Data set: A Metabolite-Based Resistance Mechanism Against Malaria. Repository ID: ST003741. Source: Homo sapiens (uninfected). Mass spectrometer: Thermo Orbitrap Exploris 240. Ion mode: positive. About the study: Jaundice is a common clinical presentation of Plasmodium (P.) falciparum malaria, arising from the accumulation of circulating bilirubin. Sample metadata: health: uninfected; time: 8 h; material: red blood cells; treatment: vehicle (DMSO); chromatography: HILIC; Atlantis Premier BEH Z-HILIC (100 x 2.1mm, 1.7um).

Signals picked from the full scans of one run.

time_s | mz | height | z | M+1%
46 | 438.3781 | 5.8e5 | 1 | 27
46 | 457.2374 | 5.1e5 | - | -
46 | 336.3103 | 4.4e5 | - | -
46 | 485.2442 | 2.4e5 | - | -
46 | 308.2790 | 2.2e5 | - | -
46 | 498.3626 | 2.1e5 | 1 | 31
46 | 556.4405 | 1.9e5 | 1 | 26
46 | 325.2004 | 1.8e5 | - | -
46 | 426.3055 | 1.4e5 | - | -
46 | 440.2108 | 1.4e5 | - | -
46 | 614.4828 | 1.2e5 | 1 | 43
46 | 542.3888 | 1.2e5 | - | -
46 | 484.3473 | 1.2e5 | - | -
46 | 616.4620 | 1.2e5 | - | -
46 | 514.2959 | 1.1e5 | - | -
46 | 661.1551 | 1.0e5 | - | -
46 | 882.4581 | 1.0e5 | - | -
46 | 298.2736 | 9.7e4 | - | -
46 | 352.3052 | 9.2e4 | - | -
46 | 474.2836 | 9.0e4 | - | -
46 | 301.1541 | 8.6e4 | - | -
46 | 422.3469 | 7.9e4 | - | -
46 | 482.3680 | 7.6e4 | - | -
46 | 498.2639 | 7.2e4 | - | -
46 | 452.3574 | 7.1e4 | - | -
46 | 408.3313 | 7.0e4 | - | -
46 | 484.2485 | 6.8e4 | - | -
46 | 410.3473 | 6.7e4 | - | -
46 | 392.3364 | 6.3e4 | - | -
46 | 658.5087 | 6.2e4 | - | -
47 | 119.0833 | 6.5e5 | 1 | 10
47 | 119.0852 | 4.8e5 | 1 | 14
47 | 397.2002 | 3.9e5 | 1 | 25
47 | 446.2529 | 3.6e5 | 1 | 36
47 | 295.1171 | 3.3e5 | - | -
47 | 135.0800 | 2.9e5 | - | -
47 | 135.0778 | 2.9e5 | - | -
47 | 502.2791 | 2.9e5 | 1 | 48
47 | 558.4202 | 2.7e5 | 1 | 35
47 | 458.2530 | 2.6e5 | - | -
47 | 272.2579 | 2.1e5 | - | -
47 | 867.3694 | 2.0e5 | - | -
47 | 544.3624 | 2.0e5 | - | -
47 | 440.3209 | 1.9e5 | - | -
47 | 368.2635 | 1.8e5 | - | -
47 | 171.1377 | 1.6e5 | - | -
47 | 108.0602 | 1.6e5 | - | -
47 | 115.0680 | 1.5e5 | - | -
47 | 158.1537 | 1.2e5 | - | -
47 | 296.2579 | 1.2e5 | - | -
47 | 366.2844 | 1.2e5 | - | -
47 | 433.1985 | 1.1e5 | - | -
47 | 299.1384 | 1.1e5 | - | -
47 | 291.2525 | 9.8e4 | - | -
47 | 396.3312 | 9.6e4 | - | -
47 | 225.1480 | 9.4e4 | - | -
47 | 511.2791 | 9.1e4 | - | -
47 | 103.8034 | 8.9e4 | - | -
47 | 338.2532 | 8.9e4 | - | -
47 | 200.2006 | 8.8e4 | - | -
47 | 478.1667 | 7.5e4 | - | -
47 | 294.2421 | 7.0e4 | - | -
48 | 329.1490 | 6.2e5 | 1 | 17
48 | 441.2070 | 5.8e5 | 1 | 24
48 | 387.1796 | 5.2e5 | 1 | 20
48 | 382.2793 | 4.9e5 | 1 | 17
48 | 178.0860 | 4.9e5 | - | -
48 | 269.1281 | 4.8e5 | - | -
48 | 625.1774 | 3.9e5 | 1 | 34
48 | 254.1019 | 3.9e5 | 1 | 14
48 | 294.2270 | 3.4e5 | - | -
48 | 210.1121 | 3.4e5 | - | -
48 | 514.3150 | 3.1e5 | 1 | 35
48 | 479.1623 | 2.5e5 | 1 | 46
48 | 499.2599 | 2.5e5 | - | -
48 | 277.2006 | 2.3e5 | - | -
48 | 310.2219 | 1.8e5 | - | -
48 | 476.2440 | 1.7e5 | - | -
48 | 270.1333 | 1.6e5 | - | -
48 | 322.2583 | 1.5e5 | - | -
48 | 271.1074 | 1.5e5 | - | -
48 | 293.1953 | 1.5e5 | - | -
48 | 286.1585 | 1.4e5 | - | -
48 | 525.2952 | 1.2e5 | - | -
48 | 311.1847 | 9.8e4 | - | -
48 | 463.1889 | 9.6e4 | - | -
48 | 280.2631 | 9.2e4 | - | -
48 | 172.1694 | 8.4e4 | - | -
48 | 435.2119 | 8.3e4 | - | -
48 | 198.1849 | 7.3e4 | - | -
49 | 367.2683 | 6.3e5 | 1 | 24
49 | 324.2375 | 3.7e5 | - | -
49 | 392.2175 | 2.4e5 | 1 | 24
49 | 255.1125 | 2.1e5 | - | -
49 | 389.2505 | 1.3e5 | - | -
49 | 629.1729 | 1.3e5 | 1 | 51
49 | 359.1595 | 1.1e5 | - | -
49 | 624.1695 | 1.0e5 | - | -
49 | 369.1415 | 9.5e4 | - | -
49 | 389.1701 | 8.3e4 | - | -
49 | 352.2688 | 7.9e4 | - | -
49 | 405.2243 | 6.9e4 | - | -
50 | 80.0493 | 5.2e5 | - | -
50 | 375.1545 | 4.3e5 | 1 | 16
50 | 214.1798 | 4.1e5 | - | -
50 | 182.1536 | 3.1e5 | - | -
50 | 82.0649 | 2.3e5 | - | -
50 | 480.2121 | 1.5e5 | 1 | 46
50 | 628.1778 | 9.3e4 | - | -
50 | 244.1540 | 8.9e4 | - | -
50 | 361.1905 | 8.0e4 | - | -
50 | 542.2490 | 7.1e4 | - | -
50 | 360.2012 | 6.2e4 | - | -
50 | 207.1587 | 5.9e5 | - | -
50 | 244.1903 | 5.1e5 | - | -
50 | 345.1439 | 4.7e5 | 1 | 23
50 | 226.1798 | 4.3e5 | - | -
50 | 184.0965 | 4.1e5 | - | -
50 | 354.2844 | 4.1e5 | - | -
50 | 200.1642 | 3.8e5 | - | -
50 | 194.0808 | 3.1e5 | - | -
50 | 249.1693 | 2.6e5 | - | -
50 | 152.0703 | 2.5e5 | - | -
50 | 331.2086 | 1.9e5 | - | -
50 | 479.2043 | 1.6e5 | - | -
50 | 231.1587 | 1.2e5 | - | -
50 | 478.1962 | 1.1e5 | - | -
50 | 252.2164 | 1.1e5 | - | -
50 | 370.2794 | 1.0e5 | - | -
50 | 266.1957 | 9.1e4 | - | -
50 | 198.1122 | 8.1e4 | - | -
50 | 448.1858 | 7.0e4 | - | -
50 | 115.0751 | 6.0e4 | - | -
51 | 296.2427 | 5.8e5 | - | -
51 | 318.1672 | 3.2e5 | - | -
51 | 377.1701 | 2.6e5 | - | -
51 | 540.2331 | 2.1e5 | - | -
51 | 295.2111 | 2.0e5 | - | -
51 | 274.1412 | 1.7e5 | - | -
51 | 356.2637 | 1.2e5 | - | -
51 | 268.2114 | 9.9e4 | - | -
51 | 496.2071 | 8.3e4 | - | -
51 | 180.1016 | 7.5e4 | - | -
51 | 352.2325 | 6.3e4 | - | -
52 | 186.1485 | 2.3e5 | - | -
52 | 452.3725 | 2.1e5 | - | -
52 | 454.3881 | 1.6e5 | - | -
52 | 257.2219 | 1.3e5 | - | -
52 | 356.2273 | 1.2e5 | - | -
52 | 228.2682 | 1.2e5 | - | -
52 | 440.2386 | 1.1e5 | - | -
52 | 395.1807 | 1.1e5 | - | -
52 | 75.0439 | 1.0e5 | - | -
52 | 270.2786 | 9.7e4 | - | -
52 | 312.2375 | 9.7e4 | - | -
52 | 524.2018 | 9.5e4 | - | -
52 | 296.1698 | 9.0e4 | - | -
52 | 285.1229 | 8.4e4 | - | -
52 | 288.1800 | 6.8e4 | - | -
52 | 317.1489 | 6.3e4 | - | -
53 | 286.2735 | 4.9e5 | - | -
53 | 172.1329 | 4.6e5 | 1 | 12
53 | 214.2525 | 2.5e5 | - | -
53 | 198.1485 | 2.4e5 | - | -
53 | 342.2116 | 2.3e5 | - | -
53 | 355.1259 | 2.0e5 | - | -
53 | 240.0863 | 1.9e5 | - | -
53 | 228.1227 | 1.8e5 | - | -
53 | 421.1595 | 1.6e5 | - | -
53 | 216.1590 | 1.4e5 | - | -
53 | 619.1621 | 1.3e5 | - | -
53 | 116.1068 | 1.1e5 | - | -
53 | 258.2786 | 1.1e5 | - | -
53 | 214.1434 | 7.8e4 | - | -
53 | 87.0438 | 6.6e4 | - | -
54 | 193.1431 | 5.5e5 | - | -
54 | 370.2944 | 5.4e5 | - | -
54 | 237.1693 | 5.3e5 | - | -
54 | 254.1594 | 4.7e5 | - | -
54 | 608.3840 | 4.0e5 | - | -
54 | 494.4041 | 3.9e5 | - | -
54 | 370.2428 | 3.9e5 | - | -
54 | 312.2011 | 3.6e5 | - | -
54 | 440.3363 | 3.5e5 | - | -
54 | 244.1175 | 3.3e5 | - | -
54 | 346.3309 | 3.1e5 | - | -
54 | 226.1070 | 2.4e5 | - | -
54 | 183.1488 | 2.1e5 | - | -
54 | 237.1329 | 1.9e5 | - | -
54 | 442.3516 | 1.8e5 | - | -
54 | 544.2278 | 1.5e5 | - | -
54 | 423.1756 | 1.5e5 | - | -
54 | 154.0860 | 1.5e5 | - | -
54 | 349.1389 | 1.2e5 | - | -
54 | 650.4379 | 1.1e5 | - | -
54 | 210.1121 | 1.0e5 | - | -
55 | 177.1118 | 5.4e5 | - | -
55 | 564.3576 | 5.2e5 | - | -
55 | 223.1537 | 4.8e5 | - | -
55 | 228.2319 | 4.7e5 | - | -
